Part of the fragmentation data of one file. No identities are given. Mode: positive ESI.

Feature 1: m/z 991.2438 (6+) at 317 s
               m/e Relative intensity
          426.2126                512
          444.2299                999
          543.2928                614
          693.3484                563
          731.3768                549
          745.3762                706
          746.3821                497
          749.3901                689
          756.1523                562
          756.3979                982
          781.1527                614
         1090.5582                502
         1443.7567                499
         1496.1394                555

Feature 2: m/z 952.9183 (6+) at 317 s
               m/e Relative intensity
          473.2494                412
          525.3695                999
          702.5526                384
         1264.6583                453
         1285.8749                530
         1323.5090                430
         1837.2736                455
         1842.1868                430
         3069.5647                557

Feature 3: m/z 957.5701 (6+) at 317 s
               m/e Relative intensity
          485.0479                742
          607.7917                845
          739.7070                685
         1000.5474                807
         1045.9672                746
         1250.2980                920
         1266.2531                818
         1517.7413                860
         1874.3468                756
         3285.3330                999

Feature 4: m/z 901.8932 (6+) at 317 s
               m/e Relative intensity
          602.6292                674
          714.0053                764
         4933.3516                999

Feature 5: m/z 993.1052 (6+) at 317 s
               m/e Relative intensity
          440.6335                564
          756.1300                718
         1263.3557                758
         1478.5900                999

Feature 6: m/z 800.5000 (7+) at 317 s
               m/e Relative intensity
         2525.3074                771
         2622.2854                938
         2764.9436                844
         2878.6812                846
         5154.3994                999

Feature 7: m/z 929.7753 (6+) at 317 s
               m/e Relative intensity
          413.2177                786
          539.5602                799
          749.1699                773
          769.0378                796
         1297.1854                998
         2176.7625                964
         4390.1973                999

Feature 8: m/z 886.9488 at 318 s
               m/e Relative intensity
          440.5740                860
          705.8425                999

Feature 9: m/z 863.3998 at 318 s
               m/e Relative intensity
          496.3660                957
          834.4521                999

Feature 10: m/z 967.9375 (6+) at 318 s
               m/e Relative intensity
          416.2095                999
          421.1758                453
          440.2069                510
          578.4788                448
          625.4261                403
          707.3547                498

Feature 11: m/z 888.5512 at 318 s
               m/e Relative intensity
          443.2766                832
          444.7833                738
          722.1438                907
          833.4697                999

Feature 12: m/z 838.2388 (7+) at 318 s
               m/e Relative intensity
          551.1392                846
          570.2191                818
          800.9021                873
          879.8242                830
         1195.7228                901
         2370.8010                999

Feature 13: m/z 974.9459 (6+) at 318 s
               m/e Relative intensity
          490.6230                589
          547.3667                710
          548.3578                999
         1211.6371                707
         1988.5527                665
         2046.0289                794
         3118.7095                664

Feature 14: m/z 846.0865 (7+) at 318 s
               m/e Relative intensity
          589.6765                702
         1016.2913                932
         1077.6073                891
         1080.5372                905
         1317.1742                879
         1509.7120                813
         2948.2275                999

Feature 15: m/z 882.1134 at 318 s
               m/e Relative intensity
          423.6174                488
          425.5804                472
          444.2299                813
          472.4326                475
          543.2928                671
          586.3091                516
          608.3068                639
          609.3227                507
          701.3746                492
          727.3802                586
          756.3979                999
          858.4536                888

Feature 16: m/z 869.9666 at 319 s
               m/e Relative intensity
          456.7824                997
          532.7238                999

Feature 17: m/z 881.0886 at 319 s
               m/e Relative intensity
          426.2126                659
          444.2299                999
          543.2928                537
          556.2722                462
          608.3068                584
          706.8703                399
          707.3547                542
          731.3556                383
          745.3762                663
          748.8838                404
          756.1300                401
          756.3756                544
          784.3735                383
          858.4536                602

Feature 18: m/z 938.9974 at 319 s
               m/e Relative intensity
          602.7086                853
          687.2352                999
          856.4590                949

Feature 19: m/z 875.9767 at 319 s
               m/e Relative intensity
          875.4700                319
          876.4720                138
          877.5052                999
          985.4320                106
         1263.0184                107
         1331.1400                124
         2375.2686                129
         2591.7068                159
         3177.8718                125

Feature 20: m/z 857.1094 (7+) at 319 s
               m/e Relative intensity
          545.0508                788
          620.5021                804
          626.4011                813
          744.3941                999
          821.4353                976
          885.3693                918
         1290.6898                967
         2196.8518                988

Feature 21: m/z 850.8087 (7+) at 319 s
               m/e Relative intensity
          963.5538                984
         4296.4829                999

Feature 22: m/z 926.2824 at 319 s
               m/e Relative intensity
          445.1863                435
          499.3592                999
          605.8980                456

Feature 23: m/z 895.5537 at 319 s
               m/e Relative intensity
          896.4739                947
         3139.3782                795
         3866.4407                819
         4542.0415                999

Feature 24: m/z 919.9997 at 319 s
               m/e Relative intensity
          419.4183                999

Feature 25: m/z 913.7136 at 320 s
               m/e Relative intensity
          520.3895                999
          625.3422                899
          737.3801                933

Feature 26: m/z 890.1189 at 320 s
               m/e Relative intensity
          783.7607                999

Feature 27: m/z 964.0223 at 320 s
               m/e Relative intensity
          521.3977                999
          765.1832                976

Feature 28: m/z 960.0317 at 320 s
               m/e Relative intensity
          781.1527                999

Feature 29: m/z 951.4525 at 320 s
               m/e Relative intensity
          524.3627                223
          525.3666                999
          574.8071                198

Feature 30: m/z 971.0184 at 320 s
               m/e Relative intensity
          477.7462                999
          483.5149                925
          830.0705                948

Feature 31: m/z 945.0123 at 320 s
               m/e Relative intensity
          481.0590                964
          538.2843                999

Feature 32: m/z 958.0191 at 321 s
               m/e Relative intensity
          485.9667                826
          501.5466                999

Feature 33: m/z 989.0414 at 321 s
               m/e Relative intensity
          421.1665                967
          603.8220                999

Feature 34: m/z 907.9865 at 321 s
               m/e Relative intensity
          613.3468                999

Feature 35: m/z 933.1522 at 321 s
               m/e Relative intensity
          426.2220                400
          444.2299                999
          554.2496                267
          608.3229                471
          614.3591                295
          670.3404                269
          682.3489                284
          708.8719                311
          731.3768                288
          745.3980                696
          756.1300                811
          756.3756                459
          780.8950                285
          858.4536                360

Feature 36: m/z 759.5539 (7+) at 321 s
               m/e Relative intensity
          374.0348                190
          387.1850                999
          414.7458                197
          640.5027                204
          820.1227                212
          864.8342                269
         1518.6304                255
         2225.7627                259
         2354.1597                245

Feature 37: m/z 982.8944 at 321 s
               m/e Relative intensity
         1276.1787                823
         1437.5345                820
         3325.3157                999
         3643.5139                995

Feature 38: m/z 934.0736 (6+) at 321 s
               m/e Relative intensity
          410.2223                844
          448.6653                820
          526.3793                948
          611.3135                870
          616.3090                999
          707.1125                767
          724.3990                836
         1084.2454                992

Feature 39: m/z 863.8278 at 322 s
               m/e Relative intensity
          646.2134                999

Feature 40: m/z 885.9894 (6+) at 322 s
               m/e Relative intensity
          387.1930                999
         1001.5333                362
         1093.9684                417
         3119.4575                492

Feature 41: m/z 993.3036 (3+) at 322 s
               m/e Relative intensity
          213.0886                288
          226.1193                305
          231.1250                464
          234.3611                302
          240.1351                309
          245.7732                329
          266.1136                352
          301.0386                999
          405.1939                330
          652.3585                304

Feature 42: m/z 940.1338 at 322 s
               m/e Relative intensity
          546.6525                691
          687.2352                999
          752.0176                665
          770.9186                818

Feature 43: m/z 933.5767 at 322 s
               m/e Relative intensity
          426.2126                696
          444.2299                849
          471.2553                569
          585.3046                391
          595.2806                385
          647.2905                416
          731.3768                535
          755.8845                999
          756.3756                830
          756.6436                682
          756.8895                570
          809.4124                458
          858.4536                487

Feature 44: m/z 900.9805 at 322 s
               m/e Relative intensity
          446.3989                832
          692.7805                999

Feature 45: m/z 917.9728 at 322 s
               m/e Relative intensity
          797.8693                860
          843.4780                999

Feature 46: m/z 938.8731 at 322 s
               m/e Relative intensity
          497.2338                634
          687.2352                999

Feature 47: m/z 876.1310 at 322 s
               m/e Relative intensity
          454.6311                999

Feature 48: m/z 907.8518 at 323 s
               m/e Relative intensity
          845.9290                999

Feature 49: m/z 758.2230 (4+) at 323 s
               m/e Relative intensity
          221.0839                187
          221.1404                209
          225.0464                184
          239.0958                204
          268.9793                154
          281.0542                186
          299.0627                999
          301.0274                461
          308.5380                145
          344.9773                146
          359.0254                433
          498.8206                176
         1983.0427                193
         2858.3950                182

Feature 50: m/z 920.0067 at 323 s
               m/e Relative intensity
          920.5172                136
          921.5120                999

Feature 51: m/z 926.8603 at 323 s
               m/e Relative intensity
          499.3592                999
          807.7587                411
          838.6860                449

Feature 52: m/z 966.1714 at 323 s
               m/e Relative intensity
          416.2186                887
          440.2168                999
          761.4027                940
          813.9304                779

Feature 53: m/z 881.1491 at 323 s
               m/e Relative intensity
          405.3253                434
          426.2126                638
          444.2299                586
          452.1335                456
          516.1716                526
          520.2493                510
          614.3754                516
          756.1300                654
          756.3979                710
          780.9184                999
          796.3955                500
          860.4281                583

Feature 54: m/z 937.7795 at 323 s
               m/e Relative intensity
          415.6176                999

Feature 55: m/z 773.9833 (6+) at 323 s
               m/e Relative intensity
          353.2180                609
          607.8078                656
          957.1641                623
         1138.3102                758
         1315.3286                640
         2019.4657                715
         2270.1533                790
         2383.8665                870
         3098.0593                999
         3909.9048                767

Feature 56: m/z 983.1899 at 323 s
               m/e Relative intensity
          519.9056                818
          618.6149                999
          762.4638                920

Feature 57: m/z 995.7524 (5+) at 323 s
               m/e Relative intensity
          347.8428                622
          589.5074                754
          590.2764                686
          615.8165                682
          909.3763                999
         1623.5106                812
         1637.1493                862
         2377.0093                897

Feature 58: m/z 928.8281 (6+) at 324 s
               m/e Relative intensity
          567.1038                788
          641.0599                801
          850.1176                827
         1076.8861                877
         1136.1283                834
         1908.6985                999

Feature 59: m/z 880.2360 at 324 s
               m/e Relative intensity
          439.6621                733
          444.2299                917
          523.4615                999
          706.3662                910
          731.6317                920
          755.8846                857

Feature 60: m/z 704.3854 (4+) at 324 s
               m/e Relative intensity
          301.0498                999
          467.5108                285
         1749.4205                368

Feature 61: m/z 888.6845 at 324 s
               m/e Relative intensity
          925.4841                878
         1143.9381                999
         5559.3564                923

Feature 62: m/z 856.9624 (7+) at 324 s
               m/e Relative intensity
          741.7847                722
          747.5875                893
          996.2464                863
         1623.8618                924
         3053.9243                999

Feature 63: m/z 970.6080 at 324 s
               m/e Relative intensity
          534.6031                877
          693.0938                928
          745.1578                975
          776.7186                986
          902.2647                999

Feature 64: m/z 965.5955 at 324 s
               m/e Relative intensity
          407.1183                776
          845.6913                999
          853.6408                993

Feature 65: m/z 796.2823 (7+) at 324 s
               m/e Relative intensity
          444.9948                831
          456.2902                617
          947.8234                687
         2817.0164                719
         3030.5073                913
         4120.6748                749
         5334.5767                999
         5509.4131                764

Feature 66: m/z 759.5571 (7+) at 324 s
               m/e Relative intensity
          387.1846                999
          388.1928                300
          415.0361                227
          415.5630                216
          689.3676                248
          865.1892                296
          908.5232                296
         3811.2905                273

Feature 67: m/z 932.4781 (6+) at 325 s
               m/e Relative intensity
          426.2126                910
          444.2199                769
          497.2457                572
          543.2928                999
          700.3389                577
          732.1418                776
          755.8846                624
          756.6436                859
          781.1527                986
         1034.0856                637
         1220.5599                650
         1671.3101                745

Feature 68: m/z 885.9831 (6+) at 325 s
               m/e Relative intensity
          387.1930                999
          684.9202                341
         1126.4476                333
         1454.5348                352
         2878.3496                341
         3123.9512                348

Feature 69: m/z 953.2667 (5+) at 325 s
               m/e Relative intensity
          526.0553                511
          526.3793                999
          830.5071                666
         1043.2126                676
         1048.8783                590
         1783.6926                691
         2487.3242                605
         4051.4221                845

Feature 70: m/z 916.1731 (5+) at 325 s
               m/e Relative intensity
          477.0407                745
          810.9473                749
         1113.8909                782
         1187.2899                999
         1306.1591                922
         1731.7253                784

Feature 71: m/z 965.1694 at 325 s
               m/e Relative intensity
          409.8391                996
          411.3843                983
          550.5008                920
          556.4977                999
          558.5468                965

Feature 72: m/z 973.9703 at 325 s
               m/e Relative intensity
          547.3561                999

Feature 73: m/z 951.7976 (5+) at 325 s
               m/e Relative intensity
          348.0727                328
          525.3707                999
          526.3793                180
         1071.0675                158
         1417.3301                155
         1708.0660                164

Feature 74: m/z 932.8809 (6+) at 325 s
               m/e Relative intensity
          444.2299                999
          632.3163                584
          731.3556                634
          745.3980                616
          748.8838                552
          756.3979                713
          790.9230                546
          830.3786                574
         1268.2385                576
         1402.2721                609
         1423.7097                735
         1441.6978                675
         5391.9189                639
         5529.2207                576

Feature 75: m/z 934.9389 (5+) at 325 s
               m/e Relative intensity
          457.0550                924
          917.4667                888
         1048.5503                831
         1130.5171                809
         1446.7058                999
         1696.7554                973
         2050.5071                962

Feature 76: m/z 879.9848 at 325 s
               m/e Relative intensity
          444.2299                787
          494.2124                494
          520.2493                535
          543.2928                939
          550.2790                579
          565.2815                546
          756.6436                999

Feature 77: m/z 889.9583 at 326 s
               m/e Relative intensity
          614.3100                975
          793.6042                999

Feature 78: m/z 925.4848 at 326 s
               m/e Relative intensity
          459.9427                560
          499.3592                999
          548.4543                635
          574.5114                571
          642.5959                559

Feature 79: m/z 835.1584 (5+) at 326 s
               m/e Relative intensity
          301.0330                999
          987.7274                273
          999.4949                270
         1141.5742                333
         1354.3799                318
         3381.1777                357

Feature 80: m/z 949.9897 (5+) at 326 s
               m/e Relative intensity
          348.0727                320
          362.3640                216
          523.3587                999
          524.3627                274
          913.5118                340
         4622.9590                300

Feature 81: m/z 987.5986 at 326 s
               m/e Relative intensity
         1100.0532                999
         1486.0029                977
         1890.7435                891
         1901.0232                996

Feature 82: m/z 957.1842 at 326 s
               m/e Relative intensity
          512.4653                999
          649.7193                881
          662.3270                787
          858.8858                898
          867.0773                950

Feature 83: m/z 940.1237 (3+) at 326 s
               m/e Relative intensity
          199.1827                304
          226.1193                274
          242.0237                249
          301.0386                999
          861.5942                281

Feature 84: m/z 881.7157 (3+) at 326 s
               m/e Relative intensity
          186.0869                706
          186.1250                728
          195.0884                397
          195.1118                394
          197.1285                999
          201.1220                362
          226.1193                368
          231.1250                419
          235.1178                920
          237.1354                482
          240.1351                570
          254.1505                361
          285.1345                451
          301.0218                736

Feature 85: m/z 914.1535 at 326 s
               m/e Relative intensity
          445.0855                999

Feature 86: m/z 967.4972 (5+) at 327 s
               m/e Relative intensity
          349.4711                342
          398.2022                382
          416.2186                999
          440.2168                368
          524.7109                295
          655.3019                312
          762.7578                286
          950.4601                385
          958.9787                338
          986.5953                324
         1122.6018                324
         3002.4077                370

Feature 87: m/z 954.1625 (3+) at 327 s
               m/e Relative intensity
          201.1251                436
          202.1640                402
          223.1091                440
          226.1193                708
          227.2662                307
          262.1279                375
          288.1561                591
          301.0442                962
          396.1544                386
          526.3792                999
          652.8417                392
          706.5475                408
         1287.0140                376
         1927.6367                396

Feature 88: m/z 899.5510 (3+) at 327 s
               m/e Relative intensity
          301.0162                962
          301.0554                999
          335.8094                453
          615.5049                455
          709.0745                520
          912.3272                489
         1451.0275                562
         1598.5220                534
         2343.6497                550
         2553.7446                557

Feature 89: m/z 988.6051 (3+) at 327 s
               m/e Relative intensity
          204.0874                443
          252.2690                 67
          264.2681                306
          266.2862                 58
          282.2762                999
          282.3128                 54
          301.0274                147
          366.1402                 56
          408.3025                 56
          426.3259                 64
          444.3304                124
         1395.6998                 57
         1472.7479                 61
         2520.0024                 53

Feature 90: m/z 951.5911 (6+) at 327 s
               m/e Relative intensity
          525.3712                999
          878.9284                155
          997.3613                195
         1930.3655                213
         3252.4299                196
         4701.9019                176

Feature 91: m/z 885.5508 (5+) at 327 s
               m/e Relative intensity
          373.1898                374
          387.1848                999
          493.4820                480
         1528.7181                455

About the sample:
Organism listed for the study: Rattus norvegicus
Acquired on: Thermo Q Exactive HF-X Orbitrap
Preparation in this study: Cells washed with PBS, quenched in methanol, extracted with methanol:water 4:1 by freeze-thaw, reconstituted in methanol:water 7:3. HSS T3 reversed-phase UPLC, Q Exactive HF-X, positive and negative ESI, full scan m/z 75-1000 with data-dependent MS2.
Sample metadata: method: positive ion mode, reversed phase HSS T3; material: Rat H9C2 cell line; chromatography: Reversed phase; ACQUITY UPLC HSS T3 (100 x 2.1mm,1.8um)
Study: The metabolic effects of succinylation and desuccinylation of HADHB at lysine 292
